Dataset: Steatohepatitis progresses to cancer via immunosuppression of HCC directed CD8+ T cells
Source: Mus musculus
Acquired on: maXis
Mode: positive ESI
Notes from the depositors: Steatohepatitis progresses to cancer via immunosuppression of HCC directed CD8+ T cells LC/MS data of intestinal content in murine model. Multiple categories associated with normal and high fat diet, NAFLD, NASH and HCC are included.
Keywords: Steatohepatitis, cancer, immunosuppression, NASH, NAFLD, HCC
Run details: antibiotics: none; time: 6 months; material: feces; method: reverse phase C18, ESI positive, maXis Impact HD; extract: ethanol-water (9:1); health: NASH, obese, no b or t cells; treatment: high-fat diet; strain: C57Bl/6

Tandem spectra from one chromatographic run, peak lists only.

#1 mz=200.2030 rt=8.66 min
83.084:7 85.087:10 111.078:9 133.105:12 149.015:8 153.954:8 154.127:13 157.999:8 163.144:20 165.121:6 174.153:5 181.165:8 191.179:9 196.118:13 200.204:100

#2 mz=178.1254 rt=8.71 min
119.050:37 135.928:4 161.101:9 178.127:100

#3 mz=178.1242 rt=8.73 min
94.894:5 119.053:19 121.059:7 159.950:9 161.098:8 167.028:12 175.990:10 178.126:100

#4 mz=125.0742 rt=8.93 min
83.977:38 84.957:27 96.050:65 107.076:49 108.046:47 125.075:100

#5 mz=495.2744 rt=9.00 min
129.073:5 138.039:5 140.074:6 143.072:5 164.110:5 259.068:5 275.238:5 279.243:10 301.269:7 319.302:5 337.286:7 353.142:5 358.223:5 383.332:5 492.305:8 492.346:6 493.295:7 495.274:100

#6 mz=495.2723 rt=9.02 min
135.121:6 140.076:7 141.093:6 181.028:5 203.846:6 223.167:10 225.083:5 231.212:5 236.153:6 252.986:6 269.114:6 317.195:7 361.044:6 441.382:8 492.328:6 492.368:8 493.386:11 495.272:100

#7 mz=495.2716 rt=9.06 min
90.975:6 167.072:5 179.109:5 184.068:5 216.100:5 233.229:5 264.266:6 311.144:5 340.944:5 341.307:6 365.330:5 383.769:5 439.380:5 474.413:8 477.406:7 492.352:6 493.392:12 495.274:100

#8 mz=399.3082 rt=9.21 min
133.100:12 135.106:8 136.123:7 137.047:7 163.151:8 187.151:7 211.862:7 232.093:11 233.155:9 251.075:7 267.171:7 277.203:7 290.198:8 313.214:10 339.982:9 380.228:9 397.309:18 399.313:100

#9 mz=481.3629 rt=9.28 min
75.042:10 95.086:12 133.091:8 137.127:7 138.095:7 162.103:9 231.181:7 247.208:12 272.217:7 309.151:7 333.281:15 344.192:7 364.289:9 443.252:7 459.748:9 465.351:9 479.364:34 481.366:100

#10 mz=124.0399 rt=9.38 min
123.092:10 124.041:100 124.087:27

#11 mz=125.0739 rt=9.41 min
80.050:100 84.959:96

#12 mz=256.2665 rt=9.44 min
97.101:6 109.101:6 115.941:7 118.966:7 150.019:7 166.979:8 171.013:8 187.995:8 191.993:11 211.127:7 232.143:7 234.073:7 239.107:7 239.230:10 240.246:7 245.150:15 248.077:7 256.267:100

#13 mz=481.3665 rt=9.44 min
90.054:5 91.052:5 95.088:8 125.093:5 161.134:6 165.089:5 201.843:7 223.066:8 225.050:6 299.066:5 353.281:5 355.070:8 421.773:5 423.313:5 462.352:6 479.291:6 479.360:13 481.365:100

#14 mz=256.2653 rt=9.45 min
95.083:8 109.103:13 126.024:11 131.002:13 132.007:8 134.965:10 149.099:11 149.135:12 158.985:10 164.984:10 169.201:11 188.006:13 189.004:11 190.003:45 205.995:9 239.242:23 245.155:15 256.267:100

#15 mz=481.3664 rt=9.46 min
80.047:5 93.072:6 157.107:5 170.035:5 177.046:5 208.145:7 223.171:5 234.143:5 271.217:5 297.090:8 373.252:5 419.351:5 422.197:6 423.203:5 479.255:6 479.301:6 479.355:14 481.366:100

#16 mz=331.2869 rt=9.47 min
86.098:13 91.053:10 95.085:16 115.073:12 170.062:12 187.168:13 207.127:16 231.141:9 239.240:100 257.262:15 268.141:12 282.180:10 294.114:10 313.276:54 314.169:14 314.273:21 315.298:9 329.305:9

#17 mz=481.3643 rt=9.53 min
81.032:4 82.064:6 147.113:6 167.025:5 185.053:5 201.158:5 223.064:15 258.117:5 258.168:6 279.168:4 337.151:5 400.343:4 445.325:4 465.374:5 467.898:5 478.425:4 479.347:5 481.367:100

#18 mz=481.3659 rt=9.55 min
81.068:6 84.081:7 165.098:8 193.120:6 203.147:6 223.060:9 224.949:6 225.048:7 241.180:6 276.143:6 329.256:6 330.237:6 373.216:6 384.791:9 445.262:6 465.402:7 479.347:13 481.368:100

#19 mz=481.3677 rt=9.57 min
119.085:5 133.089:5 194.115:5 203.115:5 225.042:6 253.121:5 258.034:6 281.150:5 298.090:5 349.767:5 366.921:6 385.682:5 397.268:5 458.300:6 467.290:6 479.303:10 479.352:16 481.367:100

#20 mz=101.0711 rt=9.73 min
99.534:12 101.070:100

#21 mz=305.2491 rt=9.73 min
81.072:8 93.070:6 95.091:8 109.100:9 113.066:6 119.088:7 137.098:12 151.147:11 161.136:14 163.121:8 167.107:10 210.161:8 221.151:10 249.185:11 259.207:7 263.206:7 287.241:8 305.252:100

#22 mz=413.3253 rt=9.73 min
131.004:10 179.184:5 190.139:5 203.020:4 244.064:5 249.153:5 251.169:4 259.208:5 267.157:5 307.116:8 331.225:10 334.689:5 343.195:5 363.779:7 367.200:8 369.227:6 377.325:5 413.326:100

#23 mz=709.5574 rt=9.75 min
123.060:3 140.076:6 184.074:9 199.111:3 353.213:4 353.268:74 354.269:20 355.273:5 377.254:6 379.282:100 380.282:25 491.275:3 523.466:5 584.284:3 689.014:5 694.899:3 706.493:4 707.502:3

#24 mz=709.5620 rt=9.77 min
184.073:5 339.914:5 343.193:6 351.266:4 353.268:90 354.275:11 355.272:4 377.258:5 378.280:4 379.237:6 379.282:100 380.280:14 381.251:7 403.285:4 507.336:6 569.351:4 707.444:5 707.494:4

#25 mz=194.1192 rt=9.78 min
89.058:14 105.045:16 131.002:9 133.101:7 135.043:27 143.057:7 150.991:8 152.118:9 157.066:10 164.080:11 168.124:15 169.026:9 172.102:12 181.110:7 194.121:100

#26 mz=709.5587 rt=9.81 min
140.067:3 184.077:5 293.097:3 343.199:5 349.271:4 353.269:62 354.269:13 379.285:100 380.287:18 381.283:4 385.166:4 399.185:3 418.760:3 431.298:4 567.035:3 706.457:6 707.437:9 707.497:4

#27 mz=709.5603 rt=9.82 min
184.076:4 349.275:22 350.279:13 351.280:4 353.269:41 354.274:13 377.263:5 379.283:100 380.241:3 380.285:29 706.510:4 707.479:3

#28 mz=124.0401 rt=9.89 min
80.049:5 124.039:100

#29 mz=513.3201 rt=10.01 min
85.066:6 98.110:6 149.130:5 190.131:5 197.082:38 217.081:5 223.146:5 233.078:5 234.087:24 235.096:13 237.113:7 319.212:5 369.277:5 371.291:5 427.680:5 462.262:7 511.340:16 513.326:100

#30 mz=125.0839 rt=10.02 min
124.042:100 124.087:63 125.043:13 125.075:30

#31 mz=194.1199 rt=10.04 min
108.051:7 120.080:5 135.044:27 149.134:6 152.934:5 175.028:5 188.966:5 194.116:100

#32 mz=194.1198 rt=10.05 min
75.967:14 89.057:7 133.086:5 135.043:11 149.136:10 194.120:100

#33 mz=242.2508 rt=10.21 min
151.115:8 162.062:5 196.141:8 199.132:8 201.974:7 206.133:8 214.906:9 223.148:8 242.250:100

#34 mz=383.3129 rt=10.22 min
95.085:7 100.075:8 109.108:7 118.088:11 152.118:8 157.088:10 184.064:7 195.134:7 209.141:8 238.154:8 269.143:9 295.120:7 311.166:7 361.219:9 363.227:9 364.332:7 381.352:8 383.313:100

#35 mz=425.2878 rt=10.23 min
111.115:7 137.094:7 139.113:6 165.093:36 175.150:10 204.189:7 257.164:9 309.289:7 333.281:9 369.332:9 370.144:6 385.164:6 403.735:6 403.795:7 405.330:10 423.181:7 423.353:7 425.292:100

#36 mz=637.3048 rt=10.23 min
147.118:4 227.048:1 239.048:2 295.108:1 337.025:16 393.088:10 394.092:2 469.121:2 525.181:9 526.182:3 581.243:38 582.243:11 583.249:2 637.305:100

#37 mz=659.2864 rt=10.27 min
339.230:1 339.289:14 340.292:8 363.224:1 391.167:1 495.269:1 582.243:1 583.238:1 638.301:1 639.297:1 639.327:1 640.446:1 655.512:1 656.386:1 656.478:1 657.423:1 657.470:2 659.288:100

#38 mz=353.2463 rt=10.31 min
119.078:6 157.118:5 159.113:5 174.991:4 212.125:5 236.198:3 245.247:9 251.884:7 279.134:3 295.200:3 309.296:3 324.294:8 330.905:5 333.299:4 334.262:6 351.224:18 351.290:64 353.246:100

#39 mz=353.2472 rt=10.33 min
83.085:3 351.228:5 351.289:100 353.252:26

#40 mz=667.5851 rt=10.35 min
339.291:31 340.290:5 351.290:100 352.292:23 353.294:4

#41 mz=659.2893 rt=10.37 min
149.134:4 247.244:11 248.247:4 265.255:12 311.298:100 312.301:19 313.302:4 329.308:5 659.288:14

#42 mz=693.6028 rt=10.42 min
184.073:3 351.289:100 352.293:26 363.288:15 365.304:62 366.309:12 367.311:6 691.416:4 691.500:5

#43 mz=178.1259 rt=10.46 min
79.050:6 81.076:12 104.053:7 119.049:19 160.075:5 162.052:7 178.124:100

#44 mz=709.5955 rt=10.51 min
184.075:4 351.288:100 352.293:24 353.301:4 365.302:15 366.312:5 379.285:4 381.297:6

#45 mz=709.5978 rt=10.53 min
184.070:9 185.074:4 279.225:4 313.277:4 351.290:100 352.242:5 352.296:25 353.263:4 353.316:5 363.309:4 365.304:28 377.272:5 381.296:12 431.299:6 432.277:4 706.403:4 707.448:8 707.534:4

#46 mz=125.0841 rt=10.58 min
84.047:16 125.085:100

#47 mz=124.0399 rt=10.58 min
123.070:2 123.092:19 124.039:100 124.088:70

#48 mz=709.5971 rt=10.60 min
184.074:7 349.273:12 350.281:3 351.290:100 352.294:18 381.296:16 382.300:6

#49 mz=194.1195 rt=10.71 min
110.061:7 134.058:8 135.045:18 166.157:8 176.085:7 194.120:100

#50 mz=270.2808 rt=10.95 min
80.952:11 102.075:7 134.990:8 186.945:6 189.999:7 231.029:6 270.284:100

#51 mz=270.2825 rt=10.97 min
81.069:6 124.089:6 135.008:4 159.986:5 199.094:5 226.252:5 270.283:100

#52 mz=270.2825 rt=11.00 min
98.073:10 124.091:4 147.012:9 148.973:7 189.113:10 190.004:11 226.986:8 227.026:9 241.264:8 267.279:9 270.282:100

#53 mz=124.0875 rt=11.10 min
107.934:2 124.088:100

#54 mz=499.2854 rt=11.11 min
126.097:3 144.031:4 147.117:3 200.073:3 215.072:3 219.149:3 232.072:3 285.178:3 300.297:3 325.217:3 443.215:5 459.319:3 480.023:5 483.371:4 496.314:4 496.568:4 497.373:6 499.286:100

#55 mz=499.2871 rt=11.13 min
95.010:9 135.122:6 137.123:6 151.142:7 163.158:12 167.083:7 202.098:11 243.192:9 415.350:8 443.224:12 445.214:9 457.360:7 459.378:9 463.342:8 464.123:9 496.558:8 497.364:14 499.288:100

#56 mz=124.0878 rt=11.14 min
116.969:2 124.088:100

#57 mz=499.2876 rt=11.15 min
131.086:8 142.098:10 158.962:9 185.095:9 187.152:9 191.174:8 214.071:8 219.173:30 219.943:8 220.049:8 220.125:8 342.166:8 443.389:9 461.411:10 481.357:8 497.319:10 497.350:10 499.285:100

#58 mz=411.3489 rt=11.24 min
81.069:6 95.085:6 132.103:6 135.119:6 151.979:7 165.084:9 187.059:6 243.079:6 255.215:7 264.278:5 342.291:7 363.348:7 369.291:6 407.197:7 409.334:44 409.377:5 409.823:6 411.347:100

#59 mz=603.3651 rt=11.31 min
262.199:3 278.270:3 291.310:2 294.219:2 311.034:4 339.270:3 456.047:3 459.385:3 461.357:3 492.129:6 513.450:3 585.494:4 600.468:10 601.266:3 601.361:5 601.432:8 601.500:3 603.370:100

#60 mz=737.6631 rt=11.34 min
95.089:4 184.075:30 208.102:4 253.184:4 315.003:4 329.255:4 367.321:39 368.337:12 391.321:6 393.294:13 393.334:100 394.342:45 395.340:4 565.432:4 734.527:5 734.582:8 735.493:6 735.576:8

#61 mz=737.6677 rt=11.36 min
118.088:3 184.077:14 289.323:3 367.320:47 368.323:10 369.326:5 391.325:7 393.122:3 393.335:100 394.337:27 395.344:4 431.282:3 734.481:6 734.559:5 735.576:5

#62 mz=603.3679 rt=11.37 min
142.091:8 183.122:8 208.113:7 303.236:9 305.245:9 307.264:7 349.029:8 427.271:7 510.474:8 582.447:11 585.481:12 599.448:7 600.408:17 600.437:18 601.430:22 601.474:13 601.536:13 603.365:100

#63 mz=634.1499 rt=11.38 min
104.107:9 148.112:10 225.048:23 283.036:9 300.065:10 301.061:20 357.080:12 373.110:17 375.094:14 395.181:10 516.335:11 631.412:14 631.445:15 631.478:13 631.526:12 632.426:12 632.463:14 634.155:100

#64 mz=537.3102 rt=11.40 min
151.112:4 171.040:5 203.191:7 216.032:4 217.091:4 218.087:4 219.069:4 239.097:4 239.129:8 262.156:6 265.227:5 282.279:7 416.725:4 474.385:4 519.377:6 525.792:5 535.286:5 537.313:100

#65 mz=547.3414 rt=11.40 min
159.117:9 237.113:9 249.179:12 264.070:7 276.244:7 517.231:8 526.392:11 529.427:10 530.449:8 544.336:7 544.413:30 544.559:7 545.273:8 545.354:13 545.418:100 545.779:7 545.831:11 547.339:71

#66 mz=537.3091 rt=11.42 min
137.103:7 153.092:7 161.130:9 195.199:7 234.083:7 242.173:8 263.205:7 295.199:7 296.196:7 381.279:8 389.340:8 497.275:14 501.410:8 503.408:9 520.355:9 535.251:7 535.369:12 537.311:100

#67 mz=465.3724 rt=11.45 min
154.083:5 198.934:4 219.032:4 240.213:6 251.117:4 267.273:6 279.954:5 307.151:6 359.184:5 369.227:4 406.260:5 409.225:6 414.747:4 423.254:4 447.347:4 463.070:5 463.357:17 465.372:100

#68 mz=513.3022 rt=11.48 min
86.093:1 115.965:1 122.110:1 173.158:1 193.037:1 202.098:2 203.090:2 241.198:1 355.262:1 360.999:1 379.256:2 413.275:1 457.236:1 459.244:2 510.329:2 510.563:2 510.849:2 513.302:100

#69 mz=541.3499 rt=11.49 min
175.073:3 225.199:2 234.085:26 235.092:9 247.268:3 265.235:3 267.214:3 270.279:2 282.277:4 309.266:2 379.761:3 485.286:3 538.308:5 538.556:3 539.283:6 539.351:5 539.424:3 541.352:100

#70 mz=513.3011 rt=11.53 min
126.019:4 202.899:4 228.152:4 243.135:5 269.975:4 292.198:4 339.295:4 457.243:8 459.261:7 462.280:4 468.700:4 510.339:5 510.507:6 510.558:6 510.613:8 511.286:8 511.356:4 513.301:100

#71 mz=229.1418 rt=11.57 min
118.970:10 119.976:13 144.069:9 159.970:10 173.023:11 181.096:7 186.947:11 188.948:8 229.145:100

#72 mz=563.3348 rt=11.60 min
149.132:4 151.116:3 209.162:4 240.127:3 249.225:4 261.165:4 264.270:6 326.139:3 431.302:3 443.358:3 532.718:4 535.253:3 542.494:5 547.451:3 560.387:6 561.427:8 561.496:16 563.333:100

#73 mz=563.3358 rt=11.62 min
136.087:4 144.018:4 171.109:5 171.870:7 184.076:7 253.221:4 264.271:11 282.285:7 540.866:5 543.492:7 545.418:4 560.383:8 560.478:10 560.529:4 561.403:8 561.480:18 561.534:7 563.337:100

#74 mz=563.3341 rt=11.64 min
204.083:9 309.166:7 333.259:6 339.252:6 385.062:6 410.222:9 412.389:6 434.341:6 481.362:6 526.473:8 543.486:8 560.394:16 560.465:12 560.517:14 561.394:14 561.431:6 561.487:50 563.335:100
